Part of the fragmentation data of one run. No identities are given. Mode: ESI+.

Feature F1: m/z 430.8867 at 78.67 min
413.2806 = 5, 412.3458 = 3, 342.9655 = 3, 320.8582 = 100, 318.8579 = 51, 311.3365 = 4, 210.9339 = 5, 208.8585 = 11

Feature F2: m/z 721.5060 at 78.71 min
704.5052 = 90, 703.6852 = 44, 702.6497 = 43, 689.9565 = 23, 661.3834 = 100, 657.9432 = 25, 647.6021 = 35, 623.5238 = 81, 621.3821 = 21, 591.3269 = 18, 580.6492 = 63, 474.5570 = 29, 455.1975 = 18, 437.2440 = 18, 311.2689 = 23, 302.8754 = 19, 184.9895 = 19, 184.1233 = 42

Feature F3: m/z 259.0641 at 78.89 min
242.0900 = 89, 241.1393 = 100, 217.0959 = 76, 216.1946 = 32, 215.1603 = 21, 214.1564 = 9, 213.1098 = 30, 203.1460 = 24, 201.1479 = 14, 187.1157 = 16, 185.1851 = 17, 175.2055 = 39, 173.1110 = 9, 161.1963 = 18, 157.1854 = 9, 129.0815 = 9, 121.1019 = 11, 90.0892 = 26

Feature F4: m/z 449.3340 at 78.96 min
443.0445 = 57, 430.6918 = 57, 282.8591 = 59, 249.0580 = 53, 150.0266 = 79, 149.0225 = 93, 143.1030 = 49, 133.0781 = 54, 123.1329 = 55, 109.1016 = 100, 97.8756 = 53

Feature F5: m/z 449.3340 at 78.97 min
432.2928 = 44, 431.3501 = 100, 413.3813 = 17, 405.3309 = 15, 391.1177 = 28, 389.3420 = 19, 375.3617 = 15, 367.2991 = 15, 361.3400 = 15, 309.1648 = 27, 308.2205 = 13, 291.1186 = 36, 290.1540 = 41, 289.2572 = 16, 287.3289 = 11, 142.1477 = 21, 141.0857 = 38, 99.1149 = 19

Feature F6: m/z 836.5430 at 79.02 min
793.6118 = 11, 777.6688 = 18, 776.6177 = 2, 751.5247 = 2, 749.6044 = 3, 738.4934 = 7, 695.5249 = 10, 691.7020 = 2, 652.3217 = 4, 651.5438 = 100, 553.3981 = 2, 552.2780 = 14, 530.2598 = 5, 509.2931 = 3, 508.4503 = 2, 487.2153 = 3, 373.2305 = 2, 184.0484 = 6

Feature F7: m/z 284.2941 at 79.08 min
267.2055 = 59, 266.1748 = 100, 249.2642 = 16, 248.2856 = 44, 247.2240 = 5, 243.0755 = 3, 227.2725 = 3, 224.1618 = 7, 213.2282 = 6, 206.1927 = 4, 199.1465 = 3, 186.1899 = 5, 185.1972 = 5, 182.1501 = 4, 170.1810 = 4, 166.1715 = 5, 135.0498 = 3, 129.0676 = 5

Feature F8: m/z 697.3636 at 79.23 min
680.1308 = 28, 678.9138 = 10, 661.6879 = 2, 637.4987 = 9, 609.4246 = 3, 599.6393 = 100, 599.0291 = 3, 577.5327 = 8, 573.6061 = 4, 567.3116 = 2, 565.3969 = 3, 533.3658 = 3, 359.1253 = 2, 340.0330 = 8, 323.2584 = 37, 312.2543 = 4, 311.2620 = 16, 305.3506 = 3

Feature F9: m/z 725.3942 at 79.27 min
708.3489 = 16, 707.6829 = 23, 706.9369 = 8, 682.5422 = 11, 681.4935 = 18, 680.7517 = 3, 666.4972 = 7, 627.5237 = 100, 626.5280 = 12, 605.5912 = 13, 601.5614 = 4, 386.1406 = 7, 365.2986 = 9, 364.2455 = 17, 361.4102 = 6, 351.3254 = 30, 340.0489 = 4, 333.3564 = 7

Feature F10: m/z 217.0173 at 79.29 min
200.1594 = 14, 199.1389 = 100, 189.1535 = 11, 173.1453 = 65, 171.0370 = 13, 158.0245 = 23, 157.1037 = 73, 155.1292 = 53, 154.1010 = 6, 145.1134 = 3, 135.1076 = 3, 111.1089 = 4

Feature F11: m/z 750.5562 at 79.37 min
732.5829 = 32, 731.7925 = 13, 714.4755 = 5, 707.3726 = 47, 692.5204 = 6, 689.5226 = 4, 652.6277 = 15, 651.6384 = 4, 627.7776 = 6, 609.5825 = 81, 390.2521 = 100, 387.3250 = 9, 386.4631 = 9, 385.1687 = 8, 366.2690 = 14, 365.2982 = 34, 364.2385 = 35, 361.2989 = 17

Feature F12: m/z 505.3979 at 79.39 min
496.8962 = 18, 488.2928 = 12, 487.4989 = 100, 470.4137 = 6, 469.3528 = 14, 463.4748 = 8, 462.5020 = 6, 461.4295 = 7, 459.3424 = 10, 447.3246 = 13, 446.4075 = 7, 445.5279 = 27, 443.4913 = 6, 420.9712 = 7, 420.2144 = 9, 417.3962 = 10, 405.3763 = 6, 333.0962 = 6

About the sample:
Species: Mus musculus
Acquired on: LTQ Orbitrap Velos
Study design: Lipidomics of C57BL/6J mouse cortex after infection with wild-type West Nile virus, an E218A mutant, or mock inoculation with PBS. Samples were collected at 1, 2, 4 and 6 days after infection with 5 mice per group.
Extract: MPLEx chloroform/methanol, lipid phase
Treatment: West Nile virus E218A mutant
Material: brain cortex
Method: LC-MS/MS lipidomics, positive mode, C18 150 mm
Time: 6 days
Strain: C57BL/6J
Project: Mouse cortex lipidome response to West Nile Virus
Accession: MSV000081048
